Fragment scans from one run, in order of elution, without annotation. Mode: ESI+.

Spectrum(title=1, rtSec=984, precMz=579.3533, mz=[215.024, 227.024, 243.005, 284.834, 286.994, 298.865, 332.902, 346.926, 367.022, 394.897, 420.896, 436.209, 438.053, 440.022, 441.842, 460.804, 468.958, 469.164, 496.216, 497.865, 505.209, 515.179, 535.054, 560.156, 560.361, 561.268, 562.584, 577.321], intensity=[28.2, 29.8, 57.9, 22.9, 51.2, 19.3, 23.3, 54.4, 30.3, 34.4, 16.4, 52.4, 40.3, 31.8, 20.6, 30.3, 93.8, 62.0, 14.7, 17.8, 35.4, 21.0, 33.0, 24.5, 100.0, 43.2, 16.1, 46.7])

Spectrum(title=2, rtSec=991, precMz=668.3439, mz=[530.178, 541.022, 586.349, 587.328, 588.324, 589.261, 619.584], intensity=[2.9, 2.2, 100.0, 70.9, 16.1, 3.6, 2.4])

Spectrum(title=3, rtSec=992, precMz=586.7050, mz=[335.991, 371.017, 419.056, 474.158, 475.136, 487.147, 529.334, 530.256, 531.230, 567.243], intensity=[2.3, 11.1, 3.1, 84.2, 33.5, 2.9, 2.5, 100.0, 36.6, 3.4])

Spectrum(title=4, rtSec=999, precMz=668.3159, mz=[194.990, 227.022, 239.928, 242.959, 251.936, 259.084, 362.678, 384.897, 410.897, 434.897, 443.116, 443.990, 455.116, 463.086, 469.084, 512.303, 524.616, 531.226, 558.178, 568.522, 585.273, 585.868, 586.385, 587.355, 588.336, 597.265, 611.272, 649.022], intensity=[2.5, 3.2, 3.3, 2.9, 4.8, 2.6, 7.7, 7.2, 4.7, 8.5, 2.6, 3.1, 3.3, 3.9, 3.6, 4.9, 8.9, 2.9, 2.4, 4.6, 3.3, 4.1, 35.3, 100.0, 23.9, 8.5, 6.9, 2.6])

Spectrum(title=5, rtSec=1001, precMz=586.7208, mz=[161.998, 177.039, 191.209, 224.084, 264.928, 304.991, 310.303, 330.178, 352.991, 371.037, 371.960, 382.115, 417.022, 424.209, 474.225, 475.157, 483.147, 519.340, 530.247, 530.707, 531.153, 539.084, 549.428, 550.147, 567.203, 568.272, 569.264, 584.556], intensity=[3.8, 8.5, 4.4, 5.5, 7.7, 9.5, 7.3, 4.5, 6.8, 10.6, 6.1, 7.2, 4.1, 4.2, 55.7, 30.0, 7.4, 15.5, 100.0, 3.5, 10.3, 7.7, 12.5, 7.7, 6.1, 5.4, 11.8, 3.3])

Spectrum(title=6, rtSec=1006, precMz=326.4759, mz=[184.114, 186.120, 187.180], intensity=[2.4, 100.0, 14.9])

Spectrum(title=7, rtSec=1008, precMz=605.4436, mz=[265.062, 277.193, 311.053, 375.038, 378.990, 418.116, 437.069, 439.660, 446.271, 447.033, 461.053, 464.178, 470.366, 490.460, 494.147, 505.902, 517.334, 518.084, 520.584, 521.055, 522.456, 522.932, 543.313, 559.348, 573.461, 585.148, 602.087, 603.429], intensity=[13.1, 10.0, 9.1, 8.0, 11.3, 13.6, 100.0, 8.2, 12.4, 12.6, 7.7, 9.2, 8.9, 18.8, 9.2, 13.0, 8.0, 7.4, 7.8, 10.3, 14.2, 12.7, 17.8, 20.3, 8.5, 14.9, 9.4, 9.5])

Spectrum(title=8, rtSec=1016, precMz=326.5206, mz=[185.244, 186.060], intensity=[13.2, 100.0])

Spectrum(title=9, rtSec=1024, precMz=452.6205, mz=[156.865, 168.866, 184.109, 228.865, 239.866, 268.116, 282.897, 294.178, 310.256, 311.296, 311.929, 312.247, 313.202, 313.805, 323.730, 324.875, 368.797, 370.861, 406.420, 421.929, 434.971], intensity=[2.7, 3.4, 8.9, 2.8, 3.8, 5.3, 2.8, 2.3, 9.5, 8.3, 4.1, 100.0, 26.7, 3.6, 3.8, 19.6, 11.5, 10.4, 4.1, 6.3, 5.9])

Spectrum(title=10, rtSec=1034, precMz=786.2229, mz=[313.084, 319.044, 359.100, 489.227, 490.201, 505.244, 516.366, 529.199, 530.201, 531.201, 556.803, 557.291, 591.460, 603.414, 613.473, 614.450, 614.838, 615.430, 615.777, 639.030, 641.489, 651.381, 701.193, 702.637, 703.293, 704.612, 739.550, 741.522], intensity=[3.1, 12.9, 4.1, 41.4, 8.3, 3.8, 3.4, 71.3, 20.4, 19.6, 4.6, 4.2, 2.9, 4.2, 100.0, 42.1, 3.6, 11.5, 4.1, 2.9, 7.8, 3.2, 3.7, 10.5, 3.0, 9.6, 4.4, 4.7])

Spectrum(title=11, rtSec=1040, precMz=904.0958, mz=[430.460, 519.116, 568.116, 577.437, 599.451, 601.421, 617.251, 619.409, 621.381, 622.464, 623.421, 624.338, 624.486, 625.385, 625.623, 724.960, 757.618, 767.397, 811.914, 819.273, 821.276, 821.925, 861.523, 870.276, 877.540, 878.803, 884.715, 885.898], intensity=[7.3, 5.4, 3.9, 3.2, 9.6, 10.8, 4.7, 9.1, 80.2, 20.0, 100.0, 22.6, 9.6, 7.0, 7.1, 2.9, 3.7, 2.7, 2.6, 4.6, 5.8, 2.8, 4.7, 3.0, 4.0, 3.2, 3.1, 3.0])

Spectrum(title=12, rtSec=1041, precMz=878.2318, mz=[265.053, 300.897, 575.566, 576.405, 593.332, 594.359, 595.395, 596.405, 597.366, 598.365, 599.390, 615.375, 621.377, 622.283, 622.451, 623.481, 713.022, 750.214, 792.804, 794.681, 795.257, 796.380, 830.773, 831.493, 832.207, 849.209, 858.279, 859.431], intensity=[10.4, 12.8, 10.0, 17.6, 22.3, 13.9, 30.6, 22.6, 79.9, 41.5, 28.4, 12.4, 100.0, 17.2, 8.7, 17.4, 8.7, 10.9, 9.1, 10.1, 16.5, 14.9, 10.6, 7.7, 8.5, 14.2, 17.7, 7.7])

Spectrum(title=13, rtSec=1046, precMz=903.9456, mz=[284.897, 383.113, 575.616, 608.392, 617.276, 619.335, 621.451, 622.524, 623.448, 624.466, 739.363, 776.086, 776.292, 801.846, 816.839, 818.711, 819.710, 820.745, 821.483, 830.834, 835.367, 856.242, 858.387, 866.626, 867.366, 874.647, 884.393, 885.897], intensity=[22.4, 37.9, 38.0, 21.4, 22.7, 36.1, 41.8, 100.0, 45.8, 83.6, 23.2, 33.6, 25.3, 21.9, 26.6, 24.0, 45.6, 43.6, 26.3, 26.5, 43.3, 22.8, 50.5, 34.1, 31.8, 27.5, 27.6, 33.1])

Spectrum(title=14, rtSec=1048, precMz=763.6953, mz=[227.142, 244.961, 319.115, 355.103, 467.168, 483.213, 484.173, 489.119, 505.225, 507.193, 508.067, 562.303, 568.549, 575.388, 576.457, 577.428, 578.408, 578.587, 579.311, 591.420, 592.373, 597.022, 604.459, 679.406, 680.617, 740.147, 743.556, 745.586], intensity=[15.2, 11.8, 7.4, 7.8, 18.2, 17.4, 8.1, 15.3, 17.7, 100.0, 13.0, 8.0, 9.9, 33.1, 12.8, 75.0, 26.3, 15.8, 12.3, 24.6, 13.5, 7.1, 8.3, 10.5, 17.1, 9.1, 10.1, 81.6])

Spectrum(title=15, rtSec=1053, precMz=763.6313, mz=[226.991, 483.183, 484.414, 489.118, 489.390, 490.147, 505.210, 507.211, 508.219, 508.387, 566.868, 576.485, 577.442, 577.745, 578.463, 591.421, 593.713, 607.403, 656.804, 662.303, 664.647, 699.858, 704.397, 719.648, 727.742, 745.539, 745.687, 746.610], intensity=[8.7, 54.0, 14.4, 11.1, 13.4, 12.5, 10.5, 71.2, 27.2, 19.8, 19.2, 18.3, 100.0, 14.8, 81.8, 14.9, 11.6, 10.5, 10.3, 8.5, 8.8, 16.9, 9.4, 11.2, 13.6, 20.9, 13.3, 13.6])

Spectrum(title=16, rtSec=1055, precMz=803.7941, mz=[262.991, 321.127, 434.305, 505.178, 506.151, 530.241, 537.897, 539.709, 547.155, 547.400, 548.209, 551.217, 572.866, 593.586, 613.522, 615.569, 616.223, 616.525, 617.625, 644.022, 718.900, 721.179, 743.147, 761.090, 783.522, 784.488, 785.648, 801.498], intensity=[16.4, 26.7, 23.6, 33.8, 14.7, 16.0, 15.4, 24.5, 20.7, 74.6, 39.0, 15.5, 24.3, 17.3, 14.7, 100.0, 27.8, 17.0, 16.3, 20.2, 19.5, 13.5, 13.9, 43.4, 25.1, 43.1, 18.2, 15.5])

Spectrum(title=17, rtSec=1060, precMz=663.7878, mz=[236.959, 275.115, 331.928, 336.866, 345.866, 380.210, 381.084, 393.116, 477.897, 495.094, 496.108, 508.773, 551.198, 552.239, 552.691, 584.991, 604.366, 607.295, 608.242, 609.272, 618.398, 618.715, 622.334, 642.428, 644.053, 645.055, 646.647, 661.459], intensity=[8.3, 3.5, 4.5, 4.7, 7.2, 5.4, 2.8, 3.6, 2.6, 28.4, 5.1, 2.7, 87.4, 30.5, 4.0, 2.9, 3.3, 100.0, 11.8, 7.7, 4.2, 2.9, 10.1, 6.4, 5.2, 4.8, 7.5, 4.4])

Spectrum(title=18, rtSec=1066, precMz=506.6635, mz=[212.053, 226.913, 267.240, 268.147, 269.089, 269.235, 294.986, 297.971, 339.866, 341.067, 341.933, 342.985, 343.933, 379.962, 382.086, 422.940, 423.310, 423.846, 424.866, 443.492, 447.711, 450.197, 451.302, 464.678], intensity=[7.9, 20.7, 7.1, 100.0, 10.6, 2.8, 3.6, 5.0, 5.2, 7.4, 14.5, 3.5, 6.0, 8.2, 9.5, 5.0, 2.2, 46.3, 3.0, 3.6, 7.9, 4.1, 2.1, 7.2])

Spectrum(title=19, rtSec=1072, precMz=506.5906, mz=[170.053, 185.802, 199.021, 226.928, 250.178, 268.122, 271.208, 298.022, 309.982, 315.840, 316.201, 365.898, 379.053, 381.959, 408.209, 422.013, 423.930, 426.053, 436.247, 444.928, 447.926, 450.053, 461.897, 463.491, 464.742, 465.772, 481.723, 488.208], intensity=[11.7, 5.3, 5.6, 7.9, 9.9, 100.0, 6.7, 19.1, 23.0, 14.4, 7.0, 40.3, 7.4, 6.3, 8.0, 41.8, 22.7, 16.9, 18.1, 15.2, 6.3, 12.1, 12.8, 25.1, 24.3, 9.6, 11.6, 5.8])

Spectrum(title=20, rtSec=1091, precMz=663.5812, mz=[263.803, 333.935, 335.897, 379.991, 495.072, 496.133, 544.304, 551.221, 551.664, 551.928, 552.264, 560.990, 562.959, 579.003, 581.035, 581.993, 588.897, 600.521, 601.304, 604.678, 607.330, 607.815, 608.301, 616.232, 616.775, 622.647, 629.022, 645.241], intensity=[15.7, 17.2, 11.1, 8.5, 26.2, 52.1, 8.6, 100.0, 8.6, 11.2, 38.7, 9.4, 9.0, 15.5, 21.4, 21.4, 13.0, 8.1, 16.6, 14.3, 98.2, 9.4, 35.1, 28.3, 12.6, 7.6, 17.1, 14.4])

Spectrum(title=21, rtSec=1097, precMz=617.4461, mz=[293.867, 334.048, 335.022, 335.929, 336.101, 379.957, 506.678, 514.209, 533.679, 534.596, 535.640, 537.054, 552.836, 553.370, 554.902, 555.666, 555.917, 556.825, 558.052, 558.514, 559.074, 559.852, 560.836, 569.141, 571.916, 576.835, 578.086, 598.397], intensity=[7.3, 23.5, 16.9, 11.3, 7.3, 11.9, 7.6, 7.3, 18.8, 7.5, 100.0, 7.7, 4.9, 6.6, 11.3, 10.1, 4.9, 8.5, 13.4, 8.1, 17.1, 6.0, 5.3, 15.2, 10.0, 13.5, 5.0, 4.9])

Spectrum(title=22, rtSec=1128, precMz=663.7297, mz=[238.022, 277.803, 311.209, 332.114, 334.037, 334.920, 350.335, 385.834, 399.471, 407.971, 430.084, 495.191, 496.121, 551.246, 552.176, 554.959, 565.241, 589.211, 602.990, 604.244, 607.329, 608.186, 608.417, 615.649, 625.303, 636.803, 643.196, 644.085], intensity=[11.1, 14.5, 13.2, 11.7, 18.2, 12.2, 14.1, 13.5, 10.3, 31.0, 11.2, 50.3, 30.7, 100.0, 36.7, 11.0, 16.0, 20.0, 11.7, 18.7, 66.0, 11.3, 25.6, 19.0, 17.1, 10.8, 16.9, 11.0])

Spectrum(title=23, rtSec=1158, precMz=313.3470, mz=[103.052, 107.081, 110.116, 111.143, 116.948, 121.052, 123.035, 137.083, 138.048, 138.960, 257.062, 257.209], intensity=[10.9, 22.7, 19.1, 11.3, 2.5, 23.3, 100.0, 8.1, 4.7, 42.6, 46.3, 53.1])

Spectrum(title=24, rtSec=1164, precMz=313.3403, mz=[109.146, 117.080, 122.928, 123.150, 137.073, 138.942, 152.958, 165.080, 194.032, 194.986, 256.896, 257.126, 294.159, 297.085], intensity=[51.8, 18.5, 9.2, 21.2, 2.8, 100.0, 15.9, 21.9, 9.3, 6.3, 23.5, 75.1, 69.9, 43.6])

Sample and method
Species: Fungi
Instrument: amaZon X
Preparation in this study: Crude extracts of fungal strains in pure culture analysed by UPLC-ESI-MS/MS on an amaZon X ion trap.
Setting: root endosphere isolate
Method: UPLC-ESI-MS/MS, amaZon X
Material: crude extract of pure fungal culture
Data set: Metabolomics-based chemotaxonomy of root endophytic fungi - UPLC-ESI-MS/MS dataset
